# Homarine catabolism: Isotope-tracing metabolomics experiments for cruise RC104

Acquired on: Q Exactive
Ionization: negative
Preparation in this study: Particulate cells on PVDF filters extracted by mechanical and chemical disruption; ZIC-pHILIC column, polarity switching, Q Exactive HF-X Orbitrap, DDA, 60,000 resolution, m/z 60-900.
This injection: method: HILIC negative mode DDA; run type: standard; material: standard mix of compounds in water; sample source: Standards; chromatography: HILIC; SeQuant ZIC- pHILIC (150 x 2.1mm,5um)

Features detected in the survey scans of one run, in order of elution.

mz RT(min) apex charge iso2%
296.0822 2.43 3.5e4 - -
204.0884 2.43 3.4e4 - -
148.0619 2.43 3.4e4 - -
84.0190 2.43 3.3e4 - -
94.0285 2.43 3.3e4 - -
139.0502 2.43 2.9e4 - -
135.0495 2.43 2.9e4 - -
191.0932 2.43 2.9e4 - -
174.0664 2.43 2.3e4 - -
164.0344 2.43 2.2e4 - -
72.9919 2.43 1.9e4 - -
138.0662 2.45 7.3e4 - -
97.0395 2.45 5.9e4 - -
173.0825 2.45 5.8e4 - -
93.0082 2.45 5.7e4 - -
172.0620 2.45 5.3e4 - -
111.0188 2.45 5.0e4 - -
98.0235 2.45 4.8e4 - -
212.0171 2.45 4.5e4 - -
119.0239 2.45 3.8e4 - -
96.0078 2.45 3.8e4 - -
92.0493 2.45 3.1e4 - -
61.0258 2.45 2.9e4 - -
113.0344 2.45 2.8e4 - -
74.9925 2.47 7.7e4 - -
180.9573 2.47 4.9e4 - -
94.9918 2.47 4.3e4 - -
211.9120 2.47 3.8e4 - -
90.9323 2.47 3.0e4 - -
122.0711 2.47 2.2e4 - -
115.0137 2.47 1.7e4 - -
76.9901 2.47 1.5e4 - -
169.0511 2.47 1.3e4 - -
103.9190 2.50 2.6e4 - -
100.0028 2.50 1.3e4 - -
140.9645 2.52 3.9e4 - -
160.0065 2.52 2.0e4 - -
212.0258 2.54 2.4e4 - -
212.1241 2.54 1.5e4 - -
94.9918 2.56 3.3e4 - -
